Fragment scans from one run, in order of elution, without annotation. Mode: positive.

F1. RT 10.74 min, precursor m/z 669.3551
137.139:32 155.100:31 166.062:36 203.003:40 226.945:100 233.123:40 251.131:48 259.166:31 294.942:37 304.200:41 331.162:36 362.916:37 384.185:32 394.274:33 398.283:34 398.910:44 455.343:57 464.881:33 495.840:36 498.911:33 504.323:34 537.888:43 556.389:37 599.315:38 640.942:33 666.465:33 667.402:90 667.498:34

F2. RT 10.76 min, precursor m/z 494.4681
131.086:29 158.962:26 184.888:39 215.090:36 226.947:100 227.096:31 227.125:100 229.139:33 241.268:31 245.294:24 289.118:37 319.789:24 353.269:29 423.217:26 437.233:25 453.284:28 454.259:33 455.317:28 459.311:26 465.773:28 477.348:25 489.836:35 491.259:26 491.317:26 491.527:42 491.948:35 492.354:34 492.548:85

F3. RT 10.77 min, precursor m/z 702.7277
149.018:16 158.966:46 226.950:100 270.325:17 295.141:16 313.977:15 360.884:21 362.917:41 425.254:16 427.243:21 430.911:26 441.291:16 494.312:14 498.898:22 561.395:14 563.403:20 566.891:32 589.419:37 590.417:21 594.890:15 647.429:25 665.511:14 666.514:20 683.111:15 687.514:19 699.486:39 700.481:39 700.546:22

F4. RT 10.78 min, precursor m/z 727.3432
109.105:15 122.092:12 185.131:14 189.097:13 205.100:12 259.143:12 306.160:12 307.223:17 363.195:25 415.320:24 418.287:14 428.283:12 453.257:100 454.261:35 592.814:14 593.851:13 630.398:12 657.493:12 660.801:13 665.452:13 669.480:21 670.495:14 671.484:13 685.445:17 723.518:23 724.535:28 725.479:58 725.526:38

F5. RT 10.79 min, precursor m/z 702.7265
158.962:32 171.006:18 226.950:100 265.987:15 325.170:15 362.933:34 369.232:15 390.285:15 421.148:15 429.252:18 430.914:53 431.902:14 495.272:15 498.839:14 498.908:24 519.339:19 585.385:18 589.414:73 590.421:30 590.703:16 607.442:15 639.412:20 639.450:17 687.502:16 699.488:23 700.370:16 700.418:16 700.476:20

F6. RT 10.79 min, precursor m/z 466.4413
149.020:23 152.013:24 156.147:31 158.960:25 159.073:29 183.074:26 190.086:29 223.131:28 242.252:23 242.280:23 243.933:28 255.205:27 265.958:23 268.965:23 275.157:41 293.182:33 399.235:26 399.267:29 420.325:53 427.278:24 434.246:26 449.783:29 463.279:73 463.306:100 463.359:28 463.774:60 464.269:57 464.310:71

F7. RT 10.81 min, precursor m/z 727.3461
95.082:6 150.126:6 200.958:7 241.166:8 241.203:7 297.223:6 313.202:7 315.233:7 324.167:7 345.230:8 363.194:9 364.204:6 390.171:6 425.305:6 453.259:100 454.262:32 454.343:8 455.266:17 477.218:7 602.359:7 665.456:9 669.476:11 670.488:11 685.415:9 685.472:7 723.495:8 724.544:18 725.467:8

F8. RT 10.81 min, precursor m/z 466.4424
127.149:37 149.024:45 153.050:43 158.957:48 212.231:43 218.124:53 226.949:38 242.169:38 242.243:47 243.294:38 247.239:37 254.278:38 256.259:41 265.958:48 267.177:54 314.778:37 352.806:37 394.681:39 407.365:53 419.313:40 427.272:45 463.286:87 463.350:38 463.780:100 464.277:39 464.306:75 464.378:38 464.786:51

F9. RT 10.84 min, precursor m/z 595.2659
155.070:57 156.135:56 157.086:69 163.108:53 173.078:45 201.071:42 226.950:82 243.120:47 245.278:45 261.875:43 287.007:45 294.936:49 320.864:44 362.914:51 456.844:45 460.859:43 493.533:56 509.269:44 511.277:46 525.286:100 525.617:60 526.370:56 554.339:45 563.832:47 564.357:65 592.261:63 592.387:78 593.368:44

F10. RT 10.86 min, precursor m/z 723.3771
127.992:10 161.092:11 189.119:10 191.108:9 282.123:10 305.168:13 307.171:11 333.199:9 349.219:10 378.179:10 379.224:14 447.908:13 453.259:54 454.258:11 481.325:12 491.272:9 521.358:100 522.357:29 522.484:11 604.405:10 665.455:16 685.440:10 692.481:9 705.505:29 706.510:13 719.476:14 721.489:30 721.538:21

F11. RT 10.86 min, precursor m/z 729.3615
111.124:7 189.090:7 215.070:7 217.123:9 219.181:6 223.104:6 259.142:6 299.102:7 303.142:6 307.156:6 413.203:7 453.259:69 454.259:15 455.255:10 497.364:7 522.357:7 529.036:8 550.494:8 593.376:7 618.466:7 665.452:7 669.479:9 685.442:7 687.470:9 725.476:10 726.477:8 726.548:9 727.479:100

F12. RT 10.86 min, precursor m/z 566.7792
137.134:37 158.962:32 184.893:38 204.915:39 226.951:66 228.110:41 262.140:34 282.305:30 294.933:42 294.980:34 307.097:37 309.193:38 320.850:30 362.925:100 363.930:30 385.977:34 416.104:31 430.918:62 456.305:32 466.554:41 522.538:38 529.805:36 535.262:41 563.302:51 563.407:30 564.298:44 564.424:59 564.839:36

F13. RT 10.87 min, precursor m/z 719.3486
194.126:25 219.177:18 226.947:21 273.178:19 283.116:20 297.089:19 297.151:18 300.132:17 329.201:22 365.208:28 441.284:18 447.908:26 505.267:18 513.368:20 517.323:43 518.346:24 521.360:97 522.354:52 551.428:19 603.399:32 622.446:19 663.493:27 691.481:30 699.533:20 701.468:51 705.501:29 716.526:33 717.501:100

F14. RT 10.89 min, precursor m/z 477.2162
153.055:43 171.102:47 177.110:52 242.292:53 243.943:46 256.261:52 256.301:44 265.251:46 270.978:49 324.324:43 356.297:75 381.094:44 410.191:57 420.475:44 433.295:51 434.316:42 443.299:44 446.274:51 458.939:44 459.238:47 463.765:67 474.103:100 474.283:55 474.318:47 474.816:69 475.098:53 475.289:43 475.370:81

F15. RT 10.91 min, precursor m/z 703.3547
109.097:25 158.963:47 181.159:24 198.057:23 226.950:98 245.135:27 271.077:22 294.934:37 315.194:23 362.923:25 392.244:24 403.260:25 427.231:32 430.907:80 448.281:24 499.887:34 552.413:25 587.399:49 588.413:33 605.400:31 639.411:23 671.454:39 672.464:29 685.474:23 686.481:40 699.472:30 701.397:75 701.475:100

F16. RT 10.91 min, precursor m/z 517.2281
111.035:38 126.967:31 171.013:37 175.074:100 176.069:36 177.086:65 198.097:37 226.947:30 242.918:41 243.141:30 261.142:44 269.301:33 318.793:41 337.147:32 381.094:39 412.289:70 433.267:31 448.255:40 477.305:88 478.319:46 485.288:33 499.382:32 508.847:44 513.431:32 515.150:33 515.316:99 515.358:66 515.401:33

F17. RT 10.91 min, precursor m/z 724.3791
147.119:13 153.050:13 155.010:15 216.066:13 294.945:13 297.177:13 305.204:19 309.182:13 427.912:16 450.268:18 453.257:100 454.262:18 497.350:15 517.352:16 518.341:20 521.358:44 522.357:16 630.419:15 647.510:21 658.880:14 667.469:13 669.480:19 685.139:13 685.443:15 685.968:14 720.494:38 721.503:48 722.510:25

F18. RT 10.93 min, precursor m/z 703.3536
158.960:16 161.129:18 191.193:15 226.950:36 237.231:14 245.146:21 269.230:15 362.926:47 427.251:22 429.804:14 430.912:100 434.292:25 435.184:14 498.899:35 566.886:45 567.884:15 569.311:15 671.464:36 685.482:22 686.501:15 688.489:19 699.476:34 700.474:15 700.554:14 701.276:15 701.399:30 701.472:73 701.545:14

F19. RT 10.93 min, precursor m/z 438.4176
135.119:65 214.248:55 217.106:57 242.283:62 251.042:51 256.271:65 259.271:55 265.955:55 270.976:70 299.932:84 301.005:68 304.984:64 316.148:54 321.860:55 348.826:57 357.155:57 371.156:64 395.329:65 410.776:65 435.296:65 438.415:100

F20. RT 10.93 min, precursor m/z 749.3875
109.105:40 138.063:26 273.226:36 289.175:27 327.165:25 327.225:26 329.241:24 333.201:32 379.219:46 390.262:24 431.266:24 433.291:24 447.270:35 521.352:35 547.370:100 584.881:22 613.354:25 633.445:26 683.447:28 705.511:45 706.520:27 731.513:22 745.512:24 745.824:23 746.534:25 746.847:27 747.506:67 747.542:63

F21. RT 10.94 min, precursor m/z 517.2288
107.973:28 117.066:16 128.953:18 153.065:16 186.086:21 226.949:18 242.928:18 243.135:21 243.936:18 264.921:16 273.185:15 289.185:15 305.123:16 327.183:18 379.912:16 381.296:17 385.180:16 385.235:23 390.073:23 441.294:20 442.357:18 449.192:17 451.252:15 460.745:22 477.307:29 514.338:19 515.361:35 515.409:100

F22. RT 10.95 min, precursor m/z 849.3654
149.134:26 161.131:23 163.111:20 199.147:30 201.086:22 207.060:21 273.221:100 274.224:30 283.054:20 285.225:23 303.084:22 329.108:24 407.260:25 409.280:21 410.274:36 411.286:32 425.263:42 426.278:25 427.286:34 529.298:44 558.284:27 559.301:31 575.299:20 577.316:57 578.308:24 831.526:24 832.537:22 845.518:23

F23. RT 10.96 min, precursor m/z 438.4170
179.104:43 186.048:35 186.222:100 214.251:49 242.285:47 315.153:40 351.220:38 369.183:40 371.158:65 372.160:40 378.369:40 396.375:64 404.694:40 407.232:37 423.382:33 432.296:42 435.235:37 435.289:42 436.221:39

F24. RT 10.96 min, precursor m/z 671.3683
137.055:33 198.969:31 226.954:36 243.189:37 257.096:45 274.199:33 305.249:31 311.202:40 315.195:41 401.291:31 419.322:32 431.321:36 443.233:30 455.337:100 467.218:30 477.180:34 503.299:45 507.172:31 605.424:34 605.831:32 607.424:30 623.511:31 640.934:58 667.405:51 668.405:38 668.563:35 669.404:57 669.481:78

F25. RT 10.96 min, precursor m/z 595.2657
155.068:47 177.091:55 184.891:37 294.940:35 299.061:37 320.869:37 343.219:37 345.238:36 373.147:53 380.125:43 394.053:46 429.261:45 463.659:37 464.237:48 477.232:45 517.377:44 525.285:100 534.433:39 571.467:53 579.500:39 591.445:52 591.508:38 593.280:56 593.358:36 593.417:40 593.469:38 593.503:44 595.259:36

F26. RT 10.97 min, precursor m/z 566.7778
122.094:16 163.073:24 177.112:18 226.950:100 265.161:20 284.304:28 288.236:20 294.940:28 311.205:27 326.141:19 362.926:34 364.936:21 385.099:21 396.225:25 430.913:56 434.285:17 478.537:22 481.383:21 482.217:16 506.558:20 525.382:28 529.330:22 535.307:16 535.855:17 562.399:17 563.308:38 563.408:23 564.387:18

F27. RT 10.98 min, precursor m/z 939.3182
137.018:9 167.071:8 226.952:9 261.136:10 313.209:8 362.936:14 447.244:9 448.247:11 461.223:13 461.263:8 473.267:13 484.218:100 485.220:33 486.222:14 521.359:9 522.607:8 523.603:10 548.220:8 597.273:11 871.512:91 872.513:39 873.529:19 874.507:10 893.486:32 894.498:25 895.493:9 935.606:10 936.925:8

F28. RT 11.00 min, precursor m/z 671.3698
177.175:35 185.126:32 189.091:31 194.123:27 226.955:28 264.927:30 265.962:29 302.221:31 315.198:31 346.225:28 371.100:27 395.289:29 399.283:29 415.264:34 432.262:26 441.308:30 455.338:39 503.306:100 582.352:30 605.438:29 639.329:27 639.427:30 668.406:48 668.544:38 669.410:66 669.483:80 669.542:29 669.619:28

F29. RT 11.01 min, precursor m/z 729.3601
185.133:7 216.924:6 217.117:6 320.879:6 349.175:5 382.167:5 430.915:5 453.259:70 454.265:20 455.267:8 461.351:6 466.726:7 468.271:5 479.254:5 493.211:5 512.341:5 585.338:5 591.426:7 618.947:6 646.509:5 661.238:6 669.482:6 671.493:8 685.420:6 725.440:9 725.527:16 726.544:7 727.482:100

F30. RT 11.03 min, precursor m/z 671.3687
177.090:69 257.096:51 283.264:63 312.304:58 316.212:47 319.227:48 331.186:53 354.250:43 362.912:48 456.334:49 465.214:46 478.200:43 503.309:94 504.297:45 573.426:59 593.225:43 611.464:51 628.437:55 643.395:48 651.445:42 659.499:42 664.562:45 667.408:54 668.411:40 668.616:65 669.416:89 669.481:100

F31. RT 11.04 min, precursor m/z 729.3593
127.107:8 177.095:8 216.136:8 275.168:8 279.140:8 292.136:10 403.333:13 423.266:9 445.379:9 447.249:8 448.241:10 453.257:29 454.264:8 455.271:10 463.237:9 467.216:10 494.293:10 587.409:12 589.857:8 614.415:9 621.419:8 665.496:8 669.487:15 671.502:11 685.438:9 709.480:10 727.473:100 727.669:9

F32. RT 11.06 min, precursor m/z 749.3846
244.194:24 263.165:57 264.161:24 281.158:29 292.215:27 329.079:24 379.194:28 445.229:24 447.249:40 448.252:55 469.284:25 475.312:24 479.285:29 479.346:28 480.575:26 519.339:32 548.387:24 589.404:27 629.447:24 681.449:28 686.492:30 704.532:25 730.832:27 731.528:58 732.528:52 745.501:60 746.509:27 747.513:100

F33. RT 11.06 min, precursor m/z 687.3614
184.110:15 195.181:16 226.958:18 235.127:12 257.087:18 259.079:15 265.975:16 270.321:13 271.088:11 300.177:15 392.206:15 431.267:12 455.324:20 464.310:13 485.294:13 503.307:11 504.307:23 557.365:12 559.377:12 628.494:11 671.471:13 683.351:14 683.432:33 684.387:12 684.435:26 685.037:14 685.473:100 687.364:14

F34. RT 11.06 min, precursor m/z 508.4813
133.087:51 161.016:43 169.117:42 200.054:46 227.057:45 256.306:56 261.126:49 265.965:43 286.300:51 308.022:47 317.240:44 346.800:53 406.774:46 413.305:57 435.213:48 439.158:52 441.290:100 442.297:65 446.250:56 469.374:48 470.355:55 470.392:62 471.111:44 485.473:61 505.331:45 506.284:43 506.320:53 506.568:60

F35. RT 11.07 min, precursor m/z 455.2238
125.105:47 141.130:52 160.998:52 166.090:49 173.070:48 173.104:46 175.024:58 187.037:100 209.190:71 250.948:46 300.311:47 316.170:59 329.182:59 352.179:55 353.180:46 362.197:54 364.852:46 371.169:51 385.194:49 385.243:66 415.362:54 419.260:64 421.202:55 441.316:55 452.801:56 453.181:81 453.243:48 453.297:93

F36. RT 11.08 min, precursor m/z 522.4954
98.924:25 173.083:26 185.890:26 189.092:24 197.015:23 257.097:24 259.108:23 268.307:32 270.310:42 271.320:28 437.250:26 441.293:42 447.255:29 455.307:100 457.449:23 480.514:70 481.239:25 481.282:23 481.513:36 482.243:28 482.934:23 485.802:27 488.824:25 503.311:24 506.526:26 515.386:24 520.320:24 520.578:96

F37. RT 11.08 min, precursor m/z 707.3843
163.075:11 175.076:12 177.165:11 193.155:12 205.121:12 216.075:12 226.952:21 245.147:10 263.159:11 291.145:10 311.293:11 438.495:13 439.283:10 495.259:14 522.348:12 562.351:12 563.409:29 564.405:15 579.387:12 581.443:11 589.433:12 606.443:15 660.500:16 686.492:20 687.496:18 703.490:45 704.491:13 705.503:100

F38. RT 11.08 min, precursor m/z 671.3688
175.031:6 226.956:10 229.118:8 237.184:6 239.082:8 258.097:8 270.986:10 285.146:6 299.078:8 335.211:6 379.174:6 389.311:6 397.239:7 401.935:7 421.267:7 503.307:7 523.654:6 584.554:7 590.883:8 605.262:7 637.465:7 640.939:7 646.919:6 667.405:10 668.418:6 669.407:9 669.485:100 669.835:7

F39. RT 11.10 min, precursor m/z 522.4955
130.156:15 133.096:18 254.285:16 256.271:14 268.307:16 270.319:16 271.313:16 281.092:16 317.318:16 319.157:15 320.860:24 425.382:15 435.343:15 442.292:16 455.313:65 455.755:14 456.318:44 474.948:14 480.513:100 481.520:23 504.323:19 515.351:14 520.325:31 520.344:22 520.352:19 520.401:27 520.585:59 520.647:15

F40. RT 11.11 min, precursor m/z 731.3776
129.986:19 158.959:29 226.951:28 289.176:17 297.143:18 300.157:17 303.222:19 329.137:17 363.199:18 446.250:20 453.259:44 454.264:36 455.276:81 460.925:19 477.264:17 479.283:29 545.418:20 601.381:18 602.407:19 611.363:18 672.508:18 673.804:19 716.503:21 722.503:17 727.468:42 728.488:100 728.580:35 729.506:52

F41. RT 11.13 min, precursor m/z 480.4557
141.124:19 228.240:14 229.260:17 243.294:18 256.265:27 257.314:15 266.290:19 270.314:21 275.171:17 284.294:31 303.125:21 319.125:17 320.880:16 342.272:17 397.239:20 426.487:17 431.759:17 437.371:16 441.302:100 442.307:53 471.823:22 477.219:17 477.354:14 478.296:35 478.328:17 478.359:30 478.540:16 478.789:20

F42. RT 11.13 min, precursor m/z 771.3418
121.100:28 158.964:38 161.138:24 226.951:100 238.148:24 301.154:25 425.255:25 430.920:39 446.873:23 469.916:36 498.905:36 509.307:24 634.877:30 647.584:27 655.537:24 659.426:23 685.393:24 701.389:32 702.501:25 703.502:32 767.497:29 767.544:30 768.530:27 768.573:51 769.421:29 769.486:30 769.524:31 769.607:33

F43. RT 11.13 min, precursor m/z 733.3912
135.115:9 193.166:9 226.952:13 257.075:10 259.198:9 263.173:10 283.133:20 291.149:10 362.930:12 425.269:11 430.921:10 455.274:57 456.277:10 456.317:14 477.273:10 479.288:10 481.291:15 531.339:13 545.381:10 587.407:24 621.511:10 671.502:14 703.483:13 705.479:11 729.472:13 730.503:13 731.416:19 731.522:100

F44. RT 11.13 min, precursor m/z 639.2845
127.114:40 227.198:42 228.956:40 257.129:44 311.198:54 311.301:51 333.967:56 376.194:49 430.908:41 442.287:40 452.349:45 455.384:44 480.288:45 520.913:45 553.293:42 560.824:43 569.317:100 570.327:49 575.412:45 601.409:51 601.534:43 603.409:46 606.405:62 627.393:41 633.038:51 635.498:44 637.431:57 637.513:44

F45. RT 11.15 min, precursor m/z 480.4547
149.019:25 173.125:16 203.108:14 205.098:16 226.952:14 228.227:20 256.262:39 257.311:17 265.964:25 270.318:15 275.162:32 289.175:14 296.130:14 362.974:16 365.868:14 395.231:20 433.334:23 434.338:16 441.296:100 442.299:44 447.250:14 476.280:16 477.230:40 477.280:17 478.314:17 478.323:18 478.393:17 478.763:14

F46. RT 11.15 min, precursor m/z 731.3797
125.096:22 207.129:18 218.119:16 229.188:17 296.153:19 297.142:42 312.266:18 363.186:25 425.214:26 438.499:18 446.296:17 447.245:26 453.261:20 455.277:100 456.276:43 585.392:18 587.404:25 598.964:19 669.479:17 670.510:16 683.445:16 685.483:16 713.531:18 715.498:17 727.462:75 728.473:85 728.694:24 729.507:79

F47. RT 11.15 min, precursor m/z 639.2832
111.040:60 226.949:64 229.953:58 255.231:49 265.965:53 283.260:83 283.318:56 284.257:63 285.923:43 317.251:54 322.118:46 336.919:43 362.933:43 375.202:48 383.211:47 435.193:46 435.248:58 486.303:43 520.572:47 536.302:50 555.239:62 569.316:100 570.333:76 596.187:48 601.865:53 619.275:60 636.922:59 637.404:80

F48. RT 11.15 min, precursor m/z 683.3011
135.124:74 149.062:74 150.130:71 175.142:88 216.096:61 226.961:74 270.161:72 291.206:78 294.946:67 362.936:67 380.206:67 389.312:74 399.216:61 399.276:68 409.266:71 415.249:61 436.306:68 455.331:76 515.387:72 594.347:68 658.408:72 665.591:64 667.553:82 679.477:96 679.536:100 680.432:69 680.484:75 681.499:78

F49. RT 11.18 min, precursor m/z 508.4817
95.051:48 155.063:52 167.007:41 243.123:40 243.288:47 256.296:38 270.325:47 281.105:46 284.304:45 304.967:38 334.163:51 352.799:40 362.920:43 366.443:38 421.214:39 438.235:43 439.145:50 439.275:41 441.298:100 443.321:47 469.375:47 469.668:38 470.427:44 488.494:38 492.540:40 505.312:43 506.208:52 506.560:89

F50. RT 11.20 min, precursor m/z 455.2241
124.120:15 139.117:17 141.135:22 170.998:18 175.020:15 215.125:18 239.152:17 250.953:15 256.264:18 268.214:18 287.975:17 298.840:15 316.176:14 329.186:15 348.290:14 353.292:20 391.110:14 393.041:14 412.311:15 413.255:26 426.259:20 450.998:14 452.304:25 452.359:18 452.520:17 453.211:38 453.352:100 453.460:15

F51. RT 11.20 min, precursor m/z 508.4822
173.088:52 217.134:43 227.140:49 242.276:40 243.118:48 256.259:41 261.135:56 261.219:47 271.311:49 284.302:49 321.313:44 335.206:41 339.171:52 340.172:60 347.807:52 379.061:42 381.183:46 441.291:52 447.417:44 470.360:42 475.800:46 492.313:41 497.811:53 505.830:43 506.350:100 506.381:50 506.564:96 506.802:41

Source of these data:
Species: Cyanobacteria
MS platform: maXis
Preparation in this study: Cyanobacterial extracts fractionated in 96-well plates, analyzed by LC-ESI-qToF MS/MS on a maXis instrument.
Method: LC-ESI-qToF MS/MS, maXis
Study: Cyanobacteria
